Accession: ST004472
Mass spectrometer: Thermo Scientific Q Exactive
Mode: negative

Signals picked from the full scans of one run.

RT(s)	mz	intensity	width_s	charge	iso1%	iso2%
119	479.320	2.0e5	10	1	30	-
119	287.114	1.2e5	10	2	30	-
120	105.920	1.0e5	20	-	-	-
120	220.968	1.1e5	14	-	-	-
121	212.002	1.1e5	13	-	-	-
121	289.130	3.5e5	7	2	34	-
121	295.111	2.6e5	11	2	35	-
121	484.305	2.1e5	10	1	28	-
121	281.626	1.4e5	7	-	-	-
121	215.997	1.2e5	17	-	-	-
122	172.991	8.5e5	17	1	7	5
122	265.148	4.3e5	11	-	-	-
122	481.299	3.4e5	10	1	29	-
122	315.127	2.6e5	7	-	-	-
122	216.994	2.0e5	6	-	-	-
122	340.203	1.8e5	9	-	-	-
123	339.200	8.5e5	9	-	-	-
123	281.059	6.4e5	6	2	24	-
123	239.997	2.1e5	19	-	-	-
123	267.109	1.7e5	6	-	-	-
123	301.130	2.0e5	12	-	-	-
123	280.040	1.2e5	6	-	-	-
123	310.135	1.2e5	10	-	-	-
124	316.135	3.6e5	10	2	34	-
124	250.145	2.8e5	11	-	-	-
124	309.127	2.6e5	11	-	-	-
124	484.172	1.8e5	16	-	-	-
124	303.127	1.8e5	11	-	-	-
124	297.153	7.7e5	8	1	17	5
124	308.119	3.8e5	8	-	-	-
125	456.274	1.1e5	11	-	-	-
125	312.172	3.9e5	9	1	13	-
125	547.282	2.5e5	6	1	37	14
125	299.630	1.2e5	6	2	42	-
125	296.119	6.4e5	8	2	31	-
125	489.277	5.9e5	7	1	32	6
125	535.283	5.8e5	5	1	32	14
125	249.149	1.9e5	7	1	16	-
125	201.023	1.7e5	16	-	-	-
125	308.621	1.3e5	7	-	-	-
126	483.169	6.9e5	16	-	-	-
126	246.075	1.9e5	7	2	26	-
126	323.124	1.8e5	7	2	39	-
126	316.117	1.6e5	10	2	28	-
126	297.629	1.3e5	10	-	-	-
126	283.110	3.4e5	6	1	16	-
126	653.301	3.4e5	5	1	36	-
126	315.137	2.1e5	7	-	-	-
126	339.044	1.2e5	12	-	-	-
127	300.637	8.6e5	5	2	32	-
127	321.174	2.1e5	6	1	21	20
127	497.294	1.6e5	8	-	-	-
127	304.135	1.3e5	6	2	36	-
127	230.997	1.2e5	19	-	-	-
127	263.583	1.2e5	4	-	-	-
127	844.518	1.1e5	6	1	33	-
127	294.122	1.0e5	7	-	-	-
128	285.614	8.5e5	6	2	29	-
128	817.501	6.3e5	6	1	51	28
128	297.127	4.2e5	16	-	-	-
128	815.486	2.2e5	6	-	-	-
128	294.627	1.1e5	5	-	-	-
128	315.196	1.1e5	6	-	-	-
128	761.216	1.0e5	4	-	-	-
128	223.134	2.7e5	8	1	15	-
128	324.132	2.0e5	7	2	45	-
128	293.620	2.0e5	5	-	-	-
128	317.212	1.3e5	11	1	24	-
128	297.243	1.1e5	7	-	-	-
128	281.114	1.9e5	7	-	-	-
128	247.083	1.8e5	5	-	-	-
128	268.997	1.4e5	11	-	-	-
128	287.619	1.4e5	4	-	-	-
129	240.017	1.1e5	11	-	-	-
129	279.108	3.3e5	7	-	-	-
129	257.176	1.8e5	6	-	-	-
130	280.612	4.9e5	7	-	-	-
130	290.083	2.3e5	6	2	25	-
130	434.238	1.2e5	6	-	-	-
130	224.997	1.2e5	21	-	-	-
130	373.181	1.1e5	6	1	31	-
130	432.221	5.5e5	6	1	27	-
130	293.612	1.9e5	10	-	-	-
130	303.109	3.8e5	7	2	35	-
130	269.212	1.1e5	7	-	-	-
131	217.017	2.5e5	11	-	-	-
131	551.268	1.3e5	7	1	35	-
131	281.619	1.2e5	5	-	-	-
131	282.021	1.1e5	5	-	-	-
132	307.627	2.3e5	8	2	35	-
132	497.167	1.6e5	4	1	24	-
132	451.273	1.5e5	5	1	25	-
132	248.080	7.8e5	6	2	28	-
132	209.118	1.6e5	6	-	-	-
132	315.624	1.0e5	8	-	-	-
132	239.129	2.1e5	7	-	-	-
132	304.117	1.6e5	14	-	-	-
133	343.249	1.6e5	6	1	23	-
133	241.072	1.3e5	5	2	24	-
134	164.978	1.1e5	5	-	-	-
135	269.131	1.8e5	7	-	-	-
135	221.083	1.5e5	5	2	24	-
135	513.288	1.5e5	13	1	34	-
135	475.181	1.5e5	8	1	25	-
136	313.238	1.9e5	5	1	20	-
137	430.332	4.7e5	5	1	27	-
137	793.502	2.7e5	8	1	56	-
137	473.165	2.4e5	9	1	25	-
137	137.024	1.4e5	6	-	-	-
137	440.317	1.1e5	4	-	-	-
137	271.228	2.4e5	5	1	19	-
137	300.619	2.1e5	16	-	-	-
137	246.007	4.7e5	19	-	-	-
137	308.635	2.6e5	8	-	-	-
137	301.627	1.8e5	6	-	-	-
138	296.607	7.7e5	9	1	8	-
138	516.307	2.3e5	8	1	18	-
138	181.087	1.2e5	6	-	-	-
138	416.317	1.4e5	5	1	41	-
138	232.024	1.2e5	5	-	-	-
138	171.012	1.4e5	6	-	-	-
139	515.304	8.4e5	11	-	-	-
139	348.141	1.8e5	5	2	44	-
139	277.145	1.6e5	11	-	-	-
139	795.517	2.2e5	6	-	-	-
139	394.332	1.4e5	5	1	26	-
139	797.532	1.1e5	6	-	-	-
139	255.212	1.0e5	3	-	-	-
139	360.200	3.8e5	4	-	-	-
139	339.217	2.4e5	5	1	24	-
139	312.133	1.7e5	5	-	-	-
139	370.278	1.6e5	5	-	-	-
139	379.358	1.6e5	5	-	-	-
139	392.317	1.5e5	4	-	-	-
139	402.301	1.4e5	5	1	42	-
139	693.582	1.1e5	3	-	-	-
140	743.486	2.1e5	5	1	48	-
140	325.217	2.0e5	7	-	-	-
140	423.220	1.9e5	4	-	-	-
140	773.532	1.6e5	5	-	-	-
140	328.049	1.3e5	3	-	-	-
140	512.267	1.3e5	7	-	-	-
140	381.374	1.2e5	5	-	-	-
140	665.314	1.1e5	7	-	-	-
140	393.373	1.1e5	5	-	-	-
140	655.472	6.4e5	4	1	41	-
140	351.326	4.0e5	4	1	27	-
140	745.501	3.5e5	5	1	40	-
140	297.108	3.3e5	10	-	-	-
140	382.332	3.0e5	5	-	-	-
140	368.316	2.5e5	4	1	29	-
140	96.960	2.2e5	7	-	-	-
140	273.098	1.6e5	5	-	-	-
140	525.252	1.3e5	6	-	-	-
140	269.139	6.4e5	5	-	-	-
140	357.279	6.2e5	5	1	32	-
140	333.280	4.6e5	6	-	-	-
140	747.517	3.0e5	6	1	41	-
140	263.130	2.9e5	5	2	25	-
140	767.487	1.5e5	6	-	-	-
141	355.264	7.2e5	5	1	27	-
141	325.311	3.5e5	6	1	23	-
141	323.188	3.0e5	4	-	-	-
141	345.243	2.6e5	4	-	-	-
141	283.191	2.2e5	3	-	-	-
141	285.596	2.0e5	4	-	-	-
141	359.296	1.7e5	4	-	-	-
141	296.613	4.1e5	10	-	-	-
141	169.087	1.9e5	6	-	-	-
141	225.113	1.8e5	9	-	-	-
141	305.626	1.4e5	4	-	-	-
141	328.428	1.3e5	4	-	-	-
141	273.186	5.3e5	5	1	25	-
141	335.295	3.3e5	5	-	-	-
141	263.013	2.5e5	6	-	-	-
141	276.138	1.0e5	5	-	-	-
142	457.153	2.4e5	5	-	-	-
142	637.283	2.0e5	8	-	-	-
142	657.488	2.0e5	3	1	64	-
142	659.503	1.7e5	3	-	-	-
142	629.457	1.5e5	4	-	-	-
142	334.283	1.4e5	4	-	-	-
142	350.175	1.3e5	4	-	-	-
142	342.246	1.2e5	5	-	-	-
142	319.228	1.0e5	4	-	-	-
142	168.066	1.0e5	7	-	-	-
142	167.071	1.0e5	4	-	-	-
142	669.581	1.0e5	3	-	-	-
142	607.472	7.3e5	4	1	41	-
142	320.169	6.9e5	5	-	-	-
142	127.076	4.1e5	11	-	-	-
142	605.456	3.2e5	3	1	34	-
142	576.230	2.9e5	2	1	20	-
142	468.120	2.9e5	5	2	48	-
142	307.255	2.4e5	6	-	-	-
142	615.535	2.4e5	3	1	54	-
142	649.614	2.3e5	1	-	-	-
142	199.097	2.0e5	5	-	-	-
142	635.502	1.5e5	3	1	59	-
142	355.167	1.5e5	6	-	-	-
142	317.212	1.4e5	3	-	-	-
142	610.491	1.4e5	4	-	-	-
142	150.056	1.3e5	5	-	-	-
142	370.169	1.2e5	3	-	-	-
142	785.495	1.2e5	2	-	-	-
142	595.566	1.1e5	3	-	-	-
142	316.236	1.1e5	3	-	-	-
142	73.250	1.1e5	2	-	-	-
142	288.609	5.4e5	7	2	51	-
142	96.960	5.2e5	3	-	-	-
142	294.619	4.7e5	7	-	-	-
142	614.524	3.3e5	3	-	-	-
142	363.210	2.3e5	4	-	-	-
142	276.030	1.6e5	3	-	-	-
142	80.965	1.4e5	4	-	-	-
142	372.185	1.0e5	2	-	-	-
142	633.488	4.6e5	3	1	45	-
142	335.152	3.6e5	6	-	-	-
142	399.220	2.3e5	3	-	-	-
142	594.221	1.8e5	4	-	-	-
142	316.633	1.8e5	8	-	-	-
142	138.056	1.6e5	3	-	-	-
142	255.992	1.3e5	3	-	-	-
143	480.278	5.6e5	5	1	26	-
143	317.249	2.4e5	6	-	-	-
143	370.153	1.5e5	5	-	-	-
143	191.107	1.4e5	6	-	-	-
143	691.330	1.4e5	4	-	-	-
143	255.635	1.4e5	2	-	-	-
143	295.264	8.7e5	6	1	28	-
143	315.233	6.3e5	5	-	-	-
143	203.002	4.6e5	8	-	-	-
143	182.046	4.4e5	8	-	-	-
143	609.488	3.4e5	4	-	-	-
143	593.550	1.9e5	3	-	-	-
143	271.146	1.8e5	4	-	-	-
143	229.959	1.7e5	2	-	-	-
143	93.034	1.6e5	10	-	-	-
143	453.231	1.4e5	2	-	-	-
143	588.507	9.0e5	4	-	-	-
143	613.519	8.3e5	3	-	-	-
143	303.067	5.9e5	5	-	-	-
143	583.472	5.3e5	4	-	-	-
143	626.270	5.1e5	9	-	-	-
143	654.302	3.5e5	8	-	-	-
143	124.991	3.3e5	8	-	-	-
143	377.236	3.0e5	4	-	-	-
143	421.299	2.7e5	5	-	-	-
143	95.952	2.6e5	2	-	-	-
143	299.259	2.5e5	3	-	-	-
143	323.295	2.3e5	6	-	-	-
143	489.324	2.1e5	3	-	-	-
143	201.023	1.6e5	2	-	-	-
144	561.489	5.6e5	4	1	47	-
144	284.425	4.3e5	6	-	-	-
144	589.519	4.2e5	4	1	39	-
144	591.535	2.9e5	3	1	30	-
144	668.280	2.4e5	2	-	-	-
144	293.248	2.3e5	6	-	-	-
144	230.013	2.2e5	4	-	-	-
144	82.954	2.0e5	4	-	-	-
144	259.970	1.7e5	2	-	-	-
144	403.288	1.7e5	3	-	-	-
144	581.457	1.7e5	3	-	-	-
144	421.271	1.5e5	6	-	-	-
144	255.132	6.7e5	6	-	-	-
144	284.110	6.7e5	5	-	-	-
144	153.981	6.7e5	13	-	-	-
144	303.398	4.5e5	7	-	-	-
144	309.169	3.1e5	4	-	-	-
144	375.220	2.7e5	5	-	-	-
144	249.185	2.2e5	5	-	-	-
144	321.172	2.1e5	5	-	-	-
144	191.180	1.9e5	2	-	-	-
144	365.268	1.7e5	5	-	-	-
144	366.210	1.4e5	2	-	-	-
144	267.232	7.3e5	5	1	21	-
144	559.472	5.6e5	4	1	45	-
144	393.241	4.2e5	5	-	-	-
144	584.476	2.5e5	2	-	-	-
144	130.087	2.3e5	20	-	-	-
144	319.241	1.8e5	2	-	-	-
144	189.165	1.5e5	2	-	-	-
144	122.975	1.5e5	2	-	-	-
144	112.971	1.4e5	3	-	-	-
145	537.488	8.8e5	4	1	45	-
145	254.623	7.5e5	6	2	41	-
145	233.155	6.7e5	5	-	-	-
145	327.959	5.0e5	5	-	-	-
145	243.992	4.0e5	25	-	-	-
145	511.272	3.2e5	5	-	-	-
145	278.221	2.9e5	6	-	-	-
145	171.102	2.8e5	8	-	-	-
145	553.519	2.8e5	3	-	-	-
145	289.623	2.8e5	5	-	-	-
145	341.269	2.4e5	5	-	-	-
145	275.045	2.1e5	3	-	-	-
145	339.253	1.8e5	2	-	-	-
145	404.150	1.8e5	11	-	-	-
145	247.170	1.8e5	3	-	-	-
145	271.228	1.8e5	5	-	-	-
145	241.046	1.5e5	4	-	-	-
145	166.062	1.4e5	4	-	-	-
145	348.178	6.1e5	7	2	53	-
145	381.058	2.6e5	3	-	-	-
145	303.607	2.3e5	3	-	-	-
145	143.071	1.9e5	3	-	-	-
145	457.331	1.7e5	2	-	-	-
145	801.491	1.7e5	2	-	-	-
145	627.274	1.6e5	7	-	-	-
145	149.024	1.5e5	5	-	-	-
145	281.101	4.3e5	6	-	-	-
145	349.167	1.9e5	6	-	-	-
145	255.635	1.9e5	2	-	-	-
145	187.097	1.5e5	2	-	-	-
145	280.387	1.3e5	4	-	-	-
145	529.283	1.3e5	14	-	-	-
145	569.278	1.2e5	6	-	-	-
145	263.140	1.2e5	4	-	-	-
146	280.138	7.0e5	5	-	-	-
146	275.201	3.2e5	5	-	-	-
146	399.089	2.8e5	2	-	-	-
146	249.150	2.2e5	3	-	-	-
146	255.630	2.0e5	2	-	-	-
146	239.201	1.7e5	6	-	-	-
146	271.255	1.6e5	4	-	-	-
146	71.013	1.4e5	4	-	-	-
146	578.245	4.3e5	3	-	-	-
146	485.326	2.2e5	4	-	-	-
146	557.457	2.2e5	5	-	-	-
146	670.296	1.9e5	3	-	-	-
146	484.172	1.7e5	2	-	-	-
146	293.611	1.6e5	2	-	-	-
146	294.985	1.4e5	8	-	-	-
146	595.272	1.4e5	3	-	-	-
146	473.256	1.3e5	3	-	-	-
146	351.220	8.2e5	5	1	25	-
146	289.616	6.3e5	5	2	40	-
146	256.370	3.3e5	3	-	-	-
146	316.257	3.1e5	5	-	-	-
146	134.894	2.3e5	14	-	-	-
146	295.120	2.1e5	5	-	-	-
146	251.012	2.0e5	7	-	-	-
146	525.488	2.0e5	3	-	-	-
146	348.160	1.3e5	2	-	-	-
146	475.181	1.2e5	3	-	-	-
146	487.342	2.0e5	2	-	-	-
146	237.185	1.7e5	2	-	-	-
146	291.614	1.4e5	2	-	-	-
146	558.460	1.3e5	4	-	-	-
146	345.281	1.3e5	1	-	-	-
146	280.085	1.1e5	4	-	-	-
147	357.149	2.7e5	5	-	-	-
147	367.042	1.2e5	3	-	-	-
147	325.311	1.1e5	3	-	-	-
147	479.409	1.0e5	2	-	-	-
147	623.304	1.0e5	6	-	-	-
147	83.025	6.4e5	2	-	-	-
147	251.201	2.3e5	5	-	-	-
147	545.314	2.2e5	7	-	-	-
147	367.166	1.7e5	3	-	-	-
147	272.168	1.3e5	4	-	-	-
147	163.040	1.3e5	5	-	-	-
147	221.154	5.5e5	5	-	-	-
147	236.105	5.5e5	5	1	19	-
147	328.664	4.3e5	12	-	-	-
147	291.124	4.2e5	6	-	-	-
147	225.186	2.2e5	5	-	-	-
147	258.991	1.9e5	6	-	-	-
147	393.267	1.5e5	4	-	-	-
147	220.147	1.5e5	3	-	-	-
147	180.030	1.3e5	2	-	-	-
147	313.238	1.3e5	6	-	-	-
147	513.288	1.1e5	7	-	-	-
148	341.671	4.4e5	7	-	-	-
148	352.158	1.5e5	3	-	-	-
148	390.161	1.5e5	4	-	-	-
148	239.165	1.4e5	4	-	-	-
148	187.134	1.1e5	3	-	-	-
148	223.170	8.9e5	4	1	18	-
148	258.153	4.0e5	5	-	-	-
148	356.171	3.5e5	4	-	-	-
148	552.299	1.7e5	4	-	-	-
148	501.215	1.5e5	6	-	-	-
148	207.139	1.8e5	4	-	-	-
148	399.184	1.1e5	6	-	-	-
149	221.082	7.5e5	5	1	11	-
149	344.231	2.6e5	5	-	-	-
149	356.154	1.0e5	4	-	-	-
149	213.186	6.8e5	5	-	-	-
149	193.123	5.3e5	5	1	16	-
149	293.139	2.0e5	8	-	-	-
149	149.133	1.7e5	5	-	-	-
149	221.104	1.5e5	18	-	-	-
149	302.617	1.2e5	3	-	-	-
149	401.200	5.2e5	8	1	18	-
149	283.116	4.1e5	2	-	-	-
149	314.582	1.6e5	5	-	-	-
149	196.994	1.0e5	15	-	-	-
150	200.173	2.6e5	6	-	-	-
